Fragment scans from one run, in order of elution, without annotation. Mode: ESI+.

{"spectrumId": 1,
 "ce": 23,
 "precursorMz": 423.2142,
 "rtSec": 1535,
 "peakList": [[423.2143, 100], [202.0658, 10], [228.9621, 7], [232.9504, 6], [57.0893, 5]]}

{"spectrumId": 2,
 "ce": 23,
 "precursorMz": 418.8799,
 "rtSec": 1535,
 "peakList": [[406.8441, 100], [191.1677, 88], [55.8946, 80], [375.4635, 77], [153.9852, 76], [317.1102, 75], [73.0189, 70], [93.9089, 68]]}

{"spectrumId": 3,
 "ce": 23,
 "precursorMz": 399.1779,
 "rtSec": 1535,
 "peakList": [[399.1775, 100], [202.0658, 3], [114.1247, 2], [63.0468, 2], [228.9619, 2], [155.9353, 2], [391.9470, 2], [130.9317, 2], [334.3955, 2]]}

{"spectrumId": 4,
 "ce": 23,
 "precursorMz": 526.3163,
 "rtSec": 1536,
 "peakList": [[228.9678, 100], [346.9921, 64], [454.0747, 52], [404.9378, 51], [152.0418, 49], [429.2200, 48], [233.2132, 46]]}

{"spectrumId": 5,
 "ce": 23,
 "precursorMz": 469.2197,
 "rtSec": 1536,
 "peakList": [[469.2201, 100], [188.8630, 19], [180.2322, 18], [338.7548, 17], [150.1641, 17], [172.1655, 16], [337.2658, 16], [114.0637, 16]]}

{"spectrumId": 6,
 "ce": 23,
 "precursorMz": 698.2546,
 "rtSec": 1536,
 "peakList": [[228.9714, 100], [690.6424, 64], [228.9597, 62], [468.7537, 59], [133.0858, 58], [541.0589, 58], [162.8286, 56]]}

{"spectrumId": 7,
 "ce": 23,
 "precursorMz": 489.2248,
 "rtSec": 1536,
 "peakList": [[489.2253, 100], [307.1608, 6], [117.1124, 5], [140.1730, 4]]}

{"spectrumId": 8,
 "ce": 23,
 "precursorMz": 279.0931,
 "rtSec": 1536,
 "peakList": [[279.0932, 100], [59.1502, 7], [115.3492, 6], [97.4773, 6], [61.7385, 6], [81.7768, 6], [62.1655, 5], [89.6180, 5], [106.8841, 5]]}

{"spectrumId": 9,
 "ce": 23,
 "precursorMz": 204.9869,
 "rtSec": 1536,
 "peakList": [[204.9870, 100], [70.0208, 8]]}

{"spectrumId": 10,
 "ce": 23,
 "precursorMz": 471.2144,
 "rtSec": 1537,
 "peakList": [[471.2122, 100], [228.9700, 24], [228.9578, 18], [163.1836, 18], [81.9778, 17], [467.5179, 17], [310.0839, 16], [114.0542, 16], [162.2017, 16]]}

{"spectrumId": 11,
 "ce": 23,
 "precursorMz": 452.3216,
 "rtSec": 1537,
 "peakList": [[220.7654, 100], [103.7339, 100], [411.4847, 99], [74.2603, 88], [64.1233, 86], [182.1522, 84], [57.8691, 81], [125.3865, 80]]}

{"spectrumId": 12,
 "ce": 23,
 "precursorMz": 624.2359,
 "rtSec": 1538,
 "peakList": [[202.0890, 100], [228.9610, 70], [444.0836, 60], [119.0302, 54], [559.7858, 50], [285.7838, 48]]}

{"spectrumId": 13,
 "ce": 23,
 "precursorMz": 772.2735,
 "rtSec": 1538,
 "peakList": [[202.0890, 100], [679.1744, 62], [229.8203, 61], [189.0934, 58], [167.8047, 56]]}

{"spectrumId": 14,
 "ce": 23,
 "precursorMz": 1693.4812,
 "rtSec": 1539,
 "peakList": [[202.0657, 100], [228.9669, 77], [741.0795, 76], [1281.0903, 74], [236.3881, 70], [613.2973, 67], [539.2885, 66], [622.5399, 62], [699.3967, 62], [247.7836, 61]]}

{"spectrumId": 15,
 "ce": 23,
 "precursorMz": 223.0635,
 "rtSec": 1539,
 "peakList": [[223.0636, 100], [84.0669, 22]]}

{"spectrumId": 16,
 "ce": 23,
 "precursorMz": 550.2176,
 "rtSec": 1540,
 "peakList": [[228.9606, 100], [189.9570, 66], [156.1949, 63], [323.1215, 63], [274.3094, 62], [92.0280, 61], [79.8994, 56], [111.0164, 54]]}

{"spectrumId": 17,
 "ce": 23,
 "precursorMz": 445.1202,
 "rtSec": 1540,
 "peakList": [[202.0780, 100], [88.9779, 29], [322.1604, 23], [362.0536, 22], [163.2110, 22], [172.9536, 21], [100.0853, 20]]}

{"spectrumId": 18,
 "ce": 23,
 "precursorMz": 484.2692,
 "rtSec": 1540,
 "peakList": [[202.0780, 100], [484.2751, 54], [228.9582, 23], [58.9809, 19], [224.2779, 18]]}

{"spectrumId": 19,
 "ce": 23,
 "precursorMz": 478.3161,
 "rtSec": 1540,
 "peakList": [[202.0780, 100], [228.9655, 25], [88.1938, 19], [59.6904, 17], [138.2188, 15], [68.1581, 15], [62.6700, 14], [171.6850, 14]]}

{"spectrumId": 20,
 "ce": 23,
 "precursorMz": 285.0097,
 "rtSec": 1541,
 "peakList": [[202.0778, 100], [228.9681, 25], [56.9638, 16], [249.8648, 15], [170.1814, 15]]}

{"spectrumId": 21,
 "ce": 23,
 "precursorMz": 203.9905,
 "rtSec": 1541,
 "peakList": [[203.9906, 100], [202.0777, 83], [88.9780, 17], [154.8981, 15], [84.0542, 13]]}

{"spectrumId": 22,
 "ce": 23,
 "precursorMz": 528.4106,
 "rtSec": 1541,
 "peakList": [[202.0780, 100], [175.4539, 20], [370.5476, 19], [60.8918, 18], [108.6246, 18], [132.7575, 17], [160.3400, 17], [86.7003, 16], [164.8798, 16], [121.2309, 16], [68.4140, 15]]}

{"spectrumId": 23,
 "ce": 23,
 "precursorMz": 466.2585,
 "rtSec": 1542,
 "peakList": [[202.0777, 100], [167.9186, 24], [58.9919, 23], [66.9367, 21], [434.5210, 21], [228.9666, 21], [178.9451, 18], [305.1992, 18], [188.0801, 18], [402.7185, 18]]}

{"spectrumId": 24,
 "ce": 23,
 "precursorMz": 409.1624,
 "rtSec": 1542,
 "peakList": [[228.9701, 100], [409.1610, 42], [311.2908, 18], [85.0927, 18], [309.1271, 16], [369.6781, 16], [150.8466, 16], [328.9117, 15], [275.2723, 15], [92.1071, 15], [88.9781, 14], [144.9966, 14]]}

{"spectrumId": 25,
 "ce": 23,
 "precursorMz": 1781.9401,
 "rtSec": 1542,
 "peakList": [[202.0775, 100], [1308.4886, 24], [965.6002, 21], [809.9363, 20], [314.7535, 19], [1243.9794, 18]]}

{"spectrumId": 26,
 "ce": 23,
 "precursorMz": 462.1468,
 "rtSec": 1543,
 "peakList": [[228.9605, 100], [187.9921, 62], [443.0367, 59], [52.0258, 58], [176.9442, 54], [275.7422, 54], [234.1675, 52]]}

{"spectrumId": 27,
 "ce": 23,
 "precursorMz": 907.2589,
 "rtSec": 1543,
 "peakList": [[228.9605, 100], [228.9731, 75], [559.8696, 63], [261.8054, 63], [288.7619, 53], [240.2822, 48]]}

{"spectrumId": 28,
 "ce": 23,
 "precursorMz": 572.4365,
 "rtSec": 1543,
 "peakList": [[228.9673, 100], [496.5637, 97], [308.3556, 91], [159.8039, 90], [217.0419, 84], [141.1707, 83], [462.6700, 83], [206.0802, 80], [87.0753, 75]]}

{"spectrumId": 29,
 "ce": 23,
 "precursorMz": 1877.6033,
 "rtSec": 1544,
 "peakList": [[228.9700, 100], [1235.9567, 70], [767.4530, 63], [1303.9893, 63], [574.6107, 58], [165.5682, 56], [1312.9775, 55], [1205.8711, 54], [175.4085, 50], [186.4201, 50]]}

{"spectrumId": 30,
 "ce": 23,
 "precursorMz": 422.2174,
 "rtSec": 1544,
 "peakList": [[228.9705, 100], [228.9550, 22], [222.8149, 15], [50.0258, 15]]}

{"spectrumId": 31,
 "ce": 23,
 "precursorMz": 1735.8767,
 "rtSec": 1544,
 "peakList": [[1079.7804, 100], [182.5505, 98], [698.0366, 93], [1501.5511, 92], [186.2648, 86], [205.2067, 86], [863.3653, 85], [150.4310, 82], [563.0692, 81], [231.3320, 81], [596.7119, 80]]}

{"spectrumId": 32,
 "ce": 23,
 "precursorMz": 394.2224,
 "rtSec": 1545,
 "peakList": [[202.0656, 100], [88.9781, 78], [133.1445, 48], [186.1006, 44], [74.0959, 43], [81.0346, 41]]}

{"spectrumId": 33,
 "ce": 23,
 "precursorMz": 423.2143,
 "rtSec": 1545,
 "peakList": [[423.2141, 100], [202.0890, 11], [228.9620, 9], [412.2173, 6], [141.1414, 5], [90.9335, 5]]}

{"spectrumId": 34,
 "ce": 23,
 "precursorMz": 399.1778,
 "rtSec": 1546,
 "peakList": [[399.1776, 100], [228.9612, 3], [293.2844, 3], [79.1001, 2], [92.9734, 2], [125.0734, 2], [97.0561, 2]]}

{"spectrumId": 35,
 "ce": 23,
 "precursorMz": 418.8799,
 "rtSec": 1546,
 "peakList": [[202.0889, 100], [140.5977, 67], [76.6926, 65], [262.5500, 65], [237.5187, 63], [205.6594, 60], [79.6302, 59], [72.0443, 58], [308.6656, 58], [54.5150, 57]]}

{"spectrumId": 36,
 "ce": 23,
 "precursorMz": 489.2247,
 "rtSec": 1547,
 "peakList": [[489.2245, 100], [228.9651, 16], [439.0167, 6], [384.0526, 5], [168.0878, 5], [96.9762, 5], [106.0288, 5], [67.0229, 5], [100.9084, 4]]}

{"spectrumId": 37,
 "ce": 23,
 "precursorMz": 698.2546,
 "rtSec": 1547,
 "peakList": [[202.0891, 100], [295.1016, 85], [546.4344, 77], [369.1219, 70], [685.2607, 67], [657.2133, 64], [595.7155, 63], [646.8481, 61], [98.1119, 61], [644.5353, 54], [87.9809, 54], [324.9525, 54]]}

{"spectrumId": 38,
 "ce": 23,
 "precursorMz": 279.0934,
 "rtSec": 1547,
 "peakList": [[279.0932, 100], [228.9682, 7], [220.0197, 6], [148.1687, 6], [160.8178, 5]]}

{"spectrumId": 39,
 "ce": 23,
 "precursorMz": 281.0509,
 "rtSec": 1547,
 "peakList": [[228.9727, 100], [281.0511, 78], [228.9564, 62], [202.0890, 32], [231.0028, 21], [94.0097, 21], [107.9507, 20], [118.0987, 19], [52.9311, 19], [128.0514, 18]]}

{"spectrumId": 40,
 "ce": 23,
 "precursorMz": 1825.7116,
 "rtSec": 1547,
 "peakList": [[1475.7231, 100], [1635.1112, 96], [446.1777, 96], [1385.3918, 88], [875.0891, 86], [1351.5559, 83], [437.3807, 73]]}

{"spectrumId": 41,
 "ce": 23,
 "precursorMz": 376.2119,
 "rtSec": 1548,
 "peakList": [[164.3498, 100], [116.7507, 95], [169.2118, 89], [151.2369, 87], [247.7933, 84], [284.3415, 83], [112.1585, 82], [56.8621, 80]]}

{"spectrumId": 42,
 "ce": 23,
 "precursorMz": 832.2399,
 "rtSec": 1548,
 "peakList": [[355.0698, 100], [299.0621, 19], [221.0847, 17], [239.0953, 12], [415.0356, 12], [429.0872, 12], [228.9636, 11], [281.0520, 11], [359.0285, 11], [157.1422, 9], [143.9604, 9], [495.4766, 8], [475.8656, 8], [160.9210, 8], [413.9449, 7], [160.0858, 7]]}

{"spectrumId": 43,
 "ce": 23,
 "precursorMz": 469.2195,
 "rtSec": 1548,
 "peakList": [[469.2204, 100], [228.9603, 42], [228.9715, 38], [449.2455, 37], [80.9598, 32], [68.9041, 31], [408.2852, 30], [80.9630, 27]]}

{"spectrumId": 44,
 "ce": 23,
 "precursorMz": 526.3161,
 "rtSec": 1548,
 "peakList": [[214.8048, 100], [224.0948, 99], [381.9985, 90], [155.9050, 87]]}

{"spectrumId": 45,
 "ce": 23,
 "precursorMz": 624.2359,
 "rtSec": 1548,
 "peakList": [[228.9600, 100], [80.9511, 93], [541.4454, 85], [176.0297, 83], [128.9951, 79], [397.0934, 79], [454.9485, 79], [146.9727, 78], [186.1281, 76], [527.4500, 75]]}

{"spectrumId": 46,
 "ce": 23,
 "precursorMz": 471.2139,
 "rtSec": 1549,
 "peakList": [[471.2138, 100], [369.1771, 16], [273.1627, 15], [224.8246, 15], [423.3543, 14], [53.0594, 14], [55.0355, 12]]}

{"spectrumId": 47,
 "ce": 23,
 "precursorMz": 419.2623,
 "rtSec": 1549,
 "peakList": [[202.0890, 100], [88.9780, 61], [204.9186, 59], [120.9647, 54], [290.1604, 52], [397.6890, 49]]}

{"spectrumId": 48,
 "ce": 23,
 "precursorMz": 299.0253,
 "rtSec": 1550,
 "peakList": [[228.9650, 100], [225.1281, 71], [109.0562, 47]]}

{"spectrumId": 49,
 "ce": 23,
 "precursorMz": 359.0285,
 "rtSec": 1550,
 "peakList": [[143.0425, 100], [163.0933, 100], [242.2388, 99], [79.0156, 98], [100.9988, 97], [107.0986, 95]]}

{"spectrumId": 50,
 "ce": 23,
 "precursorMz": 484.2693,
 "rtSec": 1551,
 "peakList": [[484.2746, 100], [427.2400, 38], [424.3020, 35], [276.7627, 34], [228.9719, 34], [319.0043, 32], [221.1019, 30]]}

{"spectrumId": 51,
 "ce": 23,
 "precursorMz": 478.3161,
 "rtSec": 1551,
 "peakList": [[181.1608, 100], [236.1960, 94], [105.9530, 93], [271.0356, 92], [228.9715, 92], [58.9379, 90], [227.9254, 86], [63.8838, 78]]}

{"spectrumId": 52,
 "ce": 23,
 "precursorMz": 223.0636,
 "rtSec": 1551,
 "peakList": [[223.0635, 100], [99.0064, 21], [104.8731, 17], [219.2737, 16]]}

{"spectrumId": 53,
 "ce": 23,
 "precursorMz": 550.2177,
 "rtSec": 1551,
 "peakList": [[228.9647, 100], [79.0959, 56], [64.9579, 54], [501.9084, 53], [223.0367, 52]]}

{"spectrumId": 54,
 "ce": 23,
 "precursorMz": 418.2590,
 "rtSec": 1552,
 "peakList": [[228.9610, 100], [196.0789, 94], [75.0531, 87], [60.9611, 82], [86.0996, 75], [96.8534, 71]]}

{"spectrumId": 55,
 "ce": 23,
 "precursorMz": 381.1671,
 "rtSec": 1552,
 "peakList": [[381.1671, 100], [228.9619, 8], [286.1544, 6], [203.1476, 6], [136.0583, 6], [223.0233, 6], [373.8138, 6], [100.1110, 5]]}

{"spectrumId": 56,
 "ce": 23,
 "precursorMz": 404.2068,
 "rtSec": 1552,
 "peakList": [[84.0185, 100], [228.9649, 95], [106.1104, 92], [226.7741, 88]]}

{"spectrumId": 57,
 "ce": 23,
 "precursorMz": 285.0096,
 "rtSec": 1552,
 "peakList": [[228.9656, 100], [141.0698, 13], [119.0616, 13], [142.9147, 13], [78.0998, 12], [168.8701, 12], [153.9968, 12], [115.0366, 11], [62.9815, 11], [55.8961, 11]]}

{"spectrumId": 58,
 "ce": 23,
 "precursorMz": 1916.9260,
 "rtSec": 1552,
 "peakList": [[856.9338, 100], [508.0426, 90], [528.7525, 86], [866.6813, 80], [402.0669, 78], [454.8603, 78], [596.1942, 72]]}

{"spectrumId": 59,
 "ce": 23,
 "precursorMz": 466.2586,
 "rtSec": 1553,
 "peakList": [[220.9258, 100], [438.1883, 100], [331.0653, 86], [270.2067, 85], [174.1377, 79], [83.9391, 73]]}

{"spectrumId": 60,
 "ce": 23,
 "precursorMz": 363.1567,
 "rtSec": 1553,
 "peakList": [[228.9694, 100], [363.1572, 89], [97.9423, 15], [104.0093, 14], [178.8634, 13], [181.0063, 12], [174.9354, 12]]}

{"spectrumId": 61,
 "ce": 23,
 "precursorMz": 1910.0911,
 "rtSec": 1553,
 "peakList": [[228.9684, 100], [399.4022, 85], [1662.2588, 77], [1330.4614, 77], [215.2485, 74], [779.3345, 74], [1096.6879, 68], [680.5795, 66], [206.5466, 62], [258.0310, 53]]}

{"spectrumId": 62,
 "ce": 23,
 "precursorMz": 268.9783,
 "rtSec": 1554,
 "peakList": [[202.0658, 100], [228.9693, 88], [228.9570, 63], [63.0957, 62], [67.9929, 60], [194.7666, 58], [52.0172, 57], [65.0469, 55], [266.2736, 54], [228.9116, 53], [222.9811, 52]]}

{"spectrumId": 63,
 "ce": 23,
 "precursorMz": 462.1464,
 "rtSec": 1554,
 "peakList": [[228.9716, 100], [88.9781, 45], [450.5776, 45], [91.2094, 45], [73.7849, 43], [425.9073, 42], [184.6780, 42], [149.4485, 41], [99.5989, 39]]}

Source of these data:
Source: Homo sapiens
Acquired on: Thermo Orbitrap Exploris 240
Study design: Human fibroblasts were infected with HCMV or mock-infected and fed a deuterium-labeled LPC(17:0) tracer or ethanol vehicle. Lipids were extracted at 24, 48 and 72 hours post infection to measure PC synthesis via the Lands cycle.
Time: 24 hours post infection
Treatment: HCMV infection (TB40/E-GFP)
Strain: HFF-hTERT fibroblasts
Material: cultured fibroblast cells
Project: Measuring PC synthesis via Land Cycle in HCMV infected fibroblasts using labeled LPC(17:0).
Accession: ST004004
